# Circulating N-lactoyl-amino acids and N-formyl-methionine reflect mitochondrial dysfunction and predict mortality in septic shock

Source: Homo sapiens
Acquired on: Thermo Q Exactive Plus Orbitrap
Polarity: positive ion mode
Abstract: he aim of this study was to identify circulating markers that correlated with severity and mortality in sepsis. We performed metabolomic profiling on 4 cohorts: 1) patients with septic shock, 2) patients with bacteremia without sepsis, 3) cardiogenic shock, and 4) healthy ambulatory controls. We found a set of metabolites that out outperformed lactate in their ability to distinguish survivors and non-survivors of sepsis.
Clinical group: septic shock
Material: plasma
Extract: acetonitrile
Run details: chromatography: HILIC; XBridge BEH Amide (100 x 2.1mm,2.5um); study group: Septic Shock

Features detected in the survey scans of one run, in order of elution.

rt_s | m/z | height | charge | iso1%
318 | 302.142 | 2.2e5 | - | -
318 | 249.085 | 2.1e5 | - | -
318 | 227.139 | 1.4e5 | - | -
318 | 285.156 | 1.4e5 | - | -
318 | 213.123 | 1.1e5 | - | -
318 | 304.158 | 1.1e5 | - | -
319 | 134.081 | 1.1e6 | - | -
319 | 388.074 | 1.0e6 | 1 | 14
319 | 370.064 | 8.9e5 | - | -
319 | 432.064 | 6.4e5 | 1 | 18
319 | 215.139 | 6.1e5 | 1 | 11
319 | 337.064 | 4.8e5 | - | -
319 | 267.120 | 4.6e5 | - | -
319 | 218.059 | 4.5e5 | - | -
319 | 205.101 | 3.3e5 | - | -
319 | 227.103 | 2.6e5 | - | -
319 | 120.081 | 2.5e5 | - | -
319 | 227.128 | 2.3e5 | - | -
319 | 226.155 | 2.3e5 | - | -
319 | 359.046 | 2.0e5 | - | -
319 | 245.139 | 1.7e5 | - | -
319 | 125.071 | 1.6e5 | - | -
319 | 85.040 | 1.4e5 | - | -
319 | 194.102 | 1.4e5 | - | -
319 | 317.111 | 1.2e5 | - | -
319 | 132.115 | 1.1e5 | - | -
319 | 141.041 | 1.1e5 | - | -
319 | 530.187 | 1.0e5 | - | -
319 | 358.064 | 8.3e4 | - | -
319 | 170.092 | 8.1e4 | - | -
320 | 344.207 | 1.2e6 | 1 | 15
320 | 346.222 | 1.1e6 | 1 | 17
320 | 406.116 | 9.5e5 | - | -
320 | 311.087 | 6.7e5 | - | -
320 | 233.063 | 5.9e5 | - | -
320 | 194.118 | 5.1e5 | - | -
320 | 230.186 | 4.5e5 | 1 | 13
320 | 93.065 | 4.2e5 | - | -
320 | 277.097 | 3.9e5 | - | -
320 | 117.066 | 3.5e5 | - | -
320 | 75.055 | 2.4e5 | - | -
320 | 252.143 | 1.5e5 | - | -
320 | 332.102 | 1.4e5 | - | -
320 | 508.137 | 1.2e5 | - | -
320 | 214.028 | 1.1e5 | - | -
320 | 175.144 | 8.1e4 | - | -
320 | 690.224 | 6.6e4 | - | -
320 | 104.992 | 6.4e4 | - | -
321 | 148.043 | 1.2e6 | - | -
321 | 160.097 | 9.8e5 | - | -
321 | 160.108 | 6.8e5 | - | -
321 | 407.221 | 5.3e5 | - | -
321 | 86.060 | 4.9e5 | - | -
321 | 279.048 | 3.6e5 | - | -
321 | 117.102 | 2.6e5 | - | -
321 | 159.077 | 1.4e5 | - | -
321 | 342.191 | 8.2e4 | - | -
322 | 166.086 | 7.8e5 | - | -
322 | 200.032 | 4.6e5 | - | -
324 | 153.006 | 6.5e5 | - | -
324 | 78.956 | 1.9e5 | - | -
325 | 277.959 | 9.1e5 | - | -
325 | 244.947 | 6.2e5 | - | -
325 | 198.053 | 5.8e5 | - | -
325 | 267.111 | 5.4e5 | - | -
325 | 218.993 | 4.8e5 | - | -
325 | 376.788 | 4.0e5 | - | -
325 | 120.966 | 3.9e5 | - | -
325 | 282.903 | 3.5e5 | - | -
325 | 204.042 | 2.9e5 | - | -
325 | 279.111 | 2.2e5 | - | -
325 | 375.098 | 2.2e5 | - | -
325 | 226.972 | 2.0e5 | - | -
325 | 232.074 | 1.9e5 | - | -
325 | 414.762 | 1.8e5 | - | -
325 | 476.744 | 1.8e5 | - | -
325 | 242.079 | 1.8e5 | - | -
325 | 191.982 | 1.7e5 | - | -
325 | 148.940 | 1.5e5 | - | -
325 | 370.754 | 1.3e5 | - | -
325 | 158.040 | 1.1e5 | - | -
325 | 355.011 | 9.7e4 | - | -
325 | 246.946 | 9.6e4 | - | -
325 | 338.832 | 9.5e4 | - | -
325 | 281.090 | 8.3e4 | - | -
326 | 330.819 | 1.3e6 | - | -
326 | 256.982 | 9.2e5 | - | -
326 | 112.896 | 5.9e5 | - | -
326 | 166.951 | 5.0e5 | - | -
326 | 136.993 | 4.6e5 | - | -
326 | 263.002 | 4.4e5 | - | -
326 | 274.910 | 4.2e5 | - | -
326 | 376.806 | 4.1e5 | - | -
326 | 176.882 | 3.8e5 | - | -
326 | 356.855 | 3.1e5 | - | -
326 | 138.932 | 2.7e5 | - | -
326 | 632.759 | 2.7e5 | - | -
326 | 169.961 | 2.4e5 | - | -
326 | 688.719 | 2.1e5 | - | -
326 | 308.849 | 1.9e5 | - | -
326 | 140.918 | 1.9e5 | - | -
326 | 109.917 | 1.7e5 | - | -
326 | 235.037 | 1.6e5 | - | -
326 | 454.832 | 1.5e5 | - | -
326 | 572.741 | 1.5e5 | - | -
326 | 212.956 | 1.4e5 | - | -
326 | 434.830 | 1.3e5 | - | -
326 | 670.716 | 1.2e5 | - | -
326 | 196.961 | 1.2e5 | - | -
326 | 634.761 | 1.2e5 | - | -
326 | 402.098 | 1.2e5 | - | -
326 | 314.845 | 1.2e5 | - | -
326 | 276.908 | 1.1e5 | - | -
326 | 476.763 | 1.1e5 | - | -
326 | 634.740 | 9.7e4 | - | -
327 | 472.785 | 7.9e5 | - | -
327 | 630.782 | 7.1e5 | - | -
327 | 220.902 | 6.2e5 | - | -
327 | 121.923 | 5.6e5 | - | -
327 | 668.736 | 4.9e5 | - | -
327 | 512.874 | 4.8e5 | - | -
327 | 428.795 | 4.0e5 | - | -
327 | 610.851 | 4.0e5 | - | -
327 | 570.762 | 3.9e5 | - | -
327 | 182.058 | 3.5e5 | - | -
327 | 608.718 | 3.2e5 | 1 | 37
327 | 706.694 | 3.0e5 | - | -
327 | 588.750 | 2.4e5 | - | -
327 | 686.727 | 2.3e5 | - | -
327 | 624.750 | 2.2e5 | - | -
327 | 514.872 | 2.2e5 | - | -
327 | 526.772 | 2.2e5 | - | -
327 | 708.693 | 2.0e5 | - | -
327 | 589.748 | 1.9e5 | - | -
327 | 137.818 | 1.5e5 | - | -
327 | 552.809 | 1.4e5 | - | -
327 | 770.694 | 1.3e5 | - | -
327 | 728.760 | 1.2e5 | - | -
327 | 180.878 | 1.1e5 | - | -
327 | 182.888 | 8.1e4 | - | -
328 | 486.837 | 1.4e6 | 1 | 10
328 | 822.779 | 1.1e6 | 1 | 26
328 | 434.867 | 1.0e6 | - | -
328 | 630.823 | 9.8e5 | 1 | 14
328 | 374.809 | 9.6e5 | - | -
328 | 414.897 | 8.2e5 | - | -
328 | 194.905 | 6.4e5 | - | -
328 | 276.850 | 6.1e5 | - | -
328 | 388.860 | 5.5e5 | - | -
328 | 94.931 | 5.4e5 | - | -
328 | 532.806 | 4.5e5 | - | -
328 | 716.747 | 4.4e5 | 1 | 49
328 | 804.671 | 4.1e5 | 1 | 41
328 | 586.812 | 4.1e5 | - | -
328 | 376.825 | 3.9e5 | - | -
328 | 474.784 | 3.8e5 | - | -
328 | 432.851 | 3.8e5 | - | -
328 | 922.754 | 3.7e5 | - | -
328 | 736.714 | 3.6e5 | - | -
328 | 632.782 | 3.5e5 | - | -
328 | 766.713 | 3.4e5 | 1 | 36
328 | 670.736 | 3.4e5 | - | -
328 | 138.933 | 3.2e5 | - | -
328 | 728.800 | 3.1e5 | - | -
328 | 617.772 | 2.9e5 | - | -
328 | 618.769 | 2.8e5 | - | -
328 | 670.757 | 2.7e5 | - | -
328 | 687.725 | 2.6e5 | - | -
328 | 416.895 | 2.6e5 | - | -
328 | 785.702 | 2.6e5 | - | -
328 | 320.877 | 2.5e5 | - | -
328 | 572.761 | 2.4e5 | - | -
328 | 510.741 | 2.4e5 | - | -
328 | 214.084 | 2.3e5 | - | -
328 | 835.686 | 2.3e5 | - | -
328 | 514.832 | 2.3e5 | - | -
328 | 834.691 | 2.2e5 | - | -
328 | 94.927 | 2.2e5 | - | -
328 | 236.903 | 2.1e5 | - | -
328 | 696.780 | 2.1e5 | - | -
328 | 722.727 | 2.1e5 | - | -
328 | 902.647 | 2.0e5 | - | -
328 | 866.691 | 1.9e5 | - | -
328 | 612.808 | 1.9e5 | - | -
328 | 695.782 | 1.9e5 | - | -
328 | 904.644 | 1.8e5 | - | -
328 | 883.679 | 1.8e5 | - | -
328 | 572.780 | 1.8e5 | - | -
328 | 826.776 | 1.8e5 | - | -
328 | 735.715 | 1.7e5 | - | -
328 | 124.923 | 1.7e5 | - | -
328 | 83.222 | 1.7e5 | - | -
328 | 434.849 | 1.7e5 | - | -
328 | 516.831 | 1.6e5 | - | -
328 | 650.786 | 1.5e5 | - | -
328 | 787.694 | 1.5e5 | - | -
328 | 708.827 | 1.4e5 | - | -
328 | 338.850 | 1.3e5 | - | -
328 | 315.879 | 1.2e5 | - | -
329 | 180.871 | 1.2e6 | - | -
329 | 532.845 | 1.1e6 | 1 | 13
329 | 862.714 | 1.1e6 | 1 | 32
329 | 318.879 | 1.0e6 | - | -
329 | 960.691 | 7.0e5 | 1 | 25
329 | 584.815 | 6.9e5 | - | -
329 | 77.927 | 4.4e5 | - | -
329 | 294.880 | 4.4e5 | - | -
329 | 920.756 | 4.1e5 | - | -
329 | 474.802 | 4.0e5 | - | -
329 | 715.748 | 3.8e5 | - | -
329 | 84.911 | 3.4e5 | - | -
329 | 110.027 | 3.0e5 | - | -
329 | 638.737 | 2.7e5 | - | -
329 | 138.934 | 2.5e5 | - | -
329 | 786.701 | 2.4e5 | - | -
329 | 140.942 | 2.3e5 | - | -
329 | 637.740 | 2.2e5 | - | -
329 | 416.855 | 2.2e5 | - | -
329 | 114.893 | 2.2e5 | - | -
329 | 814.724 | 2.1e5 | - | -
329 | 390.858 | 2.0e5 | - | -
329 | 534.805 | 1.9e5 | - | -
329 | 612.850 | 1.8e5 | - | -
329 | 756.680 | 1.7e5 | - | -
329 | 121.916 | 1.6e5 | - | -
329 | 332.689 | 1.3e5 | - | -
329 | 534.824 | 1.0e5 | - | -
329 | 338.870 | 6.7e4 | - | -
331 | 136.958 | 3.8e5 | - | -
331 | 265.035 | 2.7e5 | - | -
331 | 79.990 | 2.2e5 | - | -
331 | 632.802 | 1.7e5 | - | -
331 | 234.898 | 1.5e5 | - | -
331 | 136.071 | 1.3e5 | - | -
331 | 227.079 | 1.1e5 | - | -
331 | 176.901 | 8.9e4 | - | -
331 | 351.099 | 8.3e4 | - | -
332 | 562.883 | 1.2e6 | - | -
332 | 592.921 | 1.1e6 | - | -
332 | 660.863 | 1.0e6 | - | -
332 | 494.944 | 1.0e6 | - | -
332 | 207.978 | 9.8e5 | - | -
332 | 138.919 | 8.8e5 | - | -
332 | 393.957 | 8.7e5 | - | -
332 | 295.980 | 8.5e5 | - | -
332 | 366.911 | 5.9e5 | - | -
332 | 756.839 | 5.9e5 | - | -
332 | 324.918 | 5.4e5 | - | -
332 | 502.843 | 5.3e5 | - | -
332 | 698.797 | 5.2e5 | - | -
332 | 363.918 | 4.6e5 | - | -
332 | 655.851 | 4.4e5 | - | -
332 | 557.875 | 4.1e5 | - | -
332 | 459.897 | 4.1e5 | - | -
332 | 796.774 | 3.9e5 | - | -
332 | 172.973 | 3.6e5 | - | -
332 | 562.863 | 3.5e5 | - | -
332 | 660.838 | 3.4e5 | - | -
332 | 368.927 | 3.1e5 | - | -
332 | 319.910 | 2.8e5 | - | -
332 | 518.874 | 2.6e5 | - | -
332 | 420.897 | 2.5e5 | - | -
332 | 265.950 | 2.5e5 | - | -
332 | 600.820 | 2.3e5 | - | -
332 | 894.751 | 2.1e5 | - | -
332 | 363.929 | 2.0e5 | - | -
332 | 362.855 | 2.0e5 | - | -
332 | 98.926 | 2.0e5 | - | -
332 | 153.003 | 1.8e5 | - | -
332 | 662.817 | 1.8e5 | - | -
332 | 559.874 | 1.7e5 | - | -
332 | 534.785 | 1.6e5 | - | -
332 | 634.783 | 1.6e5 | - | -
332 | 222.900 | 1.3e5 | - | -
332 | 235.040 | 1.0e5 | - | -
332 | 278.848 | 7.6e4 | - | -
333 | 404.866 | 1.3e6 | - | -
333 | 224.943 | 1.2e6 | - | -
333 | 398.965 | 6.8e5 | - | -
333 | 300.988 | 6.0e5 | - | -
333 | 306.889 | 5.7e5 | - | -
333 | 92.062 | 5.0e5 | - | -
333 | 406.864 | 4.3e5 | - | -
333 | 136.995 | 3.8e5 | - | -
333 | 265.942 | 3.6e5 | - | -
333 | 464.887 | 3.2e5 | - | -
333 | 348.957 | 2.6e5 | - | -
333 | 406.845 | 2.4e5 | - | -
333 | 504.841 | 2.3e5 | - | -
333 | 226.941 | 2.2e5 | - | -
333 | 504.822 | 1.9e5 | - | -
333 | 136.951 | 1.9e5 | - | -
333 | 221.933 | 1.9e5 | - | -
333 | 86.909 | 1.5e5 | - | -
333 | 277.097 | 1.4e5 | - | -
333 | 178.865 | 1.1e5 | - | -
333 | 176.954 | 1.1e5 | - | -
333 | 234.959 | 7.5e4 | - | -
334 | 403.942 | 1.3e6 | - | -
334 | 307.963 | 1.0e6 | - | -
334 | 343.981 | 9.9e5 | - | -
334 | 245.944 | 9.3e5 | - | -
334 | 175.050 | 7.3e5 | - | -
334 | 308.984 | 6.8e5 | - | -
334 | 213.005 | 5.8e5 | - | -
334 | 501.919 | 5.5e5 | - | -
334 | 155.041 | 4.9e5 | - | -
334 | 340.000 | 4.7e5 | - | -
334 | 133.074 | 4.3e5 | - | -
334 | 405.940 | 3.5e5 | - | -
334 | 441.958 | 3.2e5 | - | -
334 | 94.933 | 2.7e5 | - | -
334 | 208.986 | 2.7e5 | - | -
334 | 263.955 | 2.5e5 | - | -
334 | 136.925 | 1.9e5 | - | -
334 | 136.928 | 1.5e5 | - | -
334 | 136.916 | 1.3e5 | - | -
334 | 564.843 | 1.2e5 | - | -
334 | 405.106 | 1.0e5 | - | -
335 | 245.053 | 4.2e5 | - | -
335 | 367.150 | 3.0e5 | - | -
335 | 345.900 | 2.7e5 | - | -
335 | 216.042 | 2.3e5 | - | -
335 | 474.765 | 2.2e5 | - | -
335 | 176.862 | 1.3e5 | - | -
336 | 307.102 | 1.2e6 | - | -
336 | 241.095 | 1.1e6 | - | -
336 | 203.139 | 8.5e5 | - | -
336 | 298.045 | 3.5e5 | - | -
336 | 405.079 | 3.1e5 | - | -
336 | 412.764 | 3.0e5 | - | -
336 | 207.145 | 2.8e5 | - | -
336 | 234.840 | 2.2e5 | - | -
336 | 351.069 | 2.2e5 | - | -
336 | 94.933 | 2.1e5 | - | -
336 | 338.832 | 1.7e5 | - | -
336 | 414.762 | 1.1e5 | - | -
338 | 203.087 | 1.1e6 | - | -
338 | 314.787 | 1.1e6 | - | -
338 | 232.842 | 1.0e6 | - | -
338 | 276.832 | 8.2e5 | - | -
338 | 208.119 | 7.0e5 | - | -
338 | 376.788 | 6.9e5 | - | -
338 | 316.785 | 4.5e5 | - | -
338 | 476.744 | 3.4e5 | - | -
338 | 414.743 | 3.4e5 | - | -
338 | 278.830 | 2.7e5 | - | -
338 | 210.122 | 2.7e5 | - | -
338 | 124.087 | 2.3e5 | - | -
338 | 378.786 | 2.3e5 | - | -
338 | 576.699 | 2.2e5 | - | -
338 | 370.753 | 2.2e5 | - | -
338 | 478.742 | 1.6e5 | - | -
338 | 205.086 | 1.5e5 | - | -
338 | 330.139 | 1.4e5 | - | -
338 | 476.762 | 1.1e5 | - | -
339 | 102.091 | 5.7e5 | - | -
339 | 118.061 | 3.2e5 | - | -
339 | 178.951 | 3.1e5 | - | -
339 | 229.118 | 2.2e5 | - | -
339 | 638.700 | 1.6e5 | - | -
339 | 99.055 | 8.1e4 | - | -
340 | 246.237 | 1.3e6 | - | -
340 | 102.055 | 1.1e6 | - | -
340 | 195.977 | 1.1e6 | - | -
340 | 163.110 | 1.0e6 | - | -
340 | 370.230 | 6.3e5 | - | -
340 | 74.060 | 6.1e5 | - | -
340 | 111.148 | 5.7e5 | - | -
340 | 379.286 | 5.4e5 | - | -
340 | 554.191 | 5.3e5 | - | -
340 | 118.086 | 3.5e5 | - | -
340 | 175.108 | 2.8e5 | - | -
340 | 361.173 | 2.6e5 | - | -
340 | 200.058 | 1.9e5 | - | -
340 | 592.146 | 1.4e5 | - | -
340 | 115.050 | 9.8e4 | - | -
340 | 180.087 | 8.6e4 | - | -
340 | 122.081 | 7.9e4 | - | -
341 | 317.056 | 1.2e6 | - | -
341 | 162.899 | 8.9e5 | - | -
341 | 229.155 | 4.9e5 | - | -
342 | 185.098 | 1.3e6 | - | -
342 | 291.128 | 1.1e6 | - | -
342 | 122.964 | 8.6e5 | - | -
342 | 136.048 | 5.7e5 | - | -
342 | 274.910 | 5.5e5 | - | -
342 | 414.897 | 5.5e5 | - | -
342 | 192.074 | 4.6e5 | - | -
342 | 339.038 | 4.1e5 | - | -
342 | 83.060 | 4.0e5 | - | -
342 | 144.102 | 3.5e5 | - | -
342 | 192.145 | 2.9e5 | - | -
343 | 367.979 | 9.7e5 | - | -
343 | 154.059 | 9.3e5 | - | -
343 | 301.035 | 9.1e5 | - | -
343 | 337.036 | 8.1e5 | - | -
343 | 282.071 | 7.7e5 | - | -
343 | 328.035 | 6.8e5 | - | -
343 | 718.948 | 6.7e5 | - | -
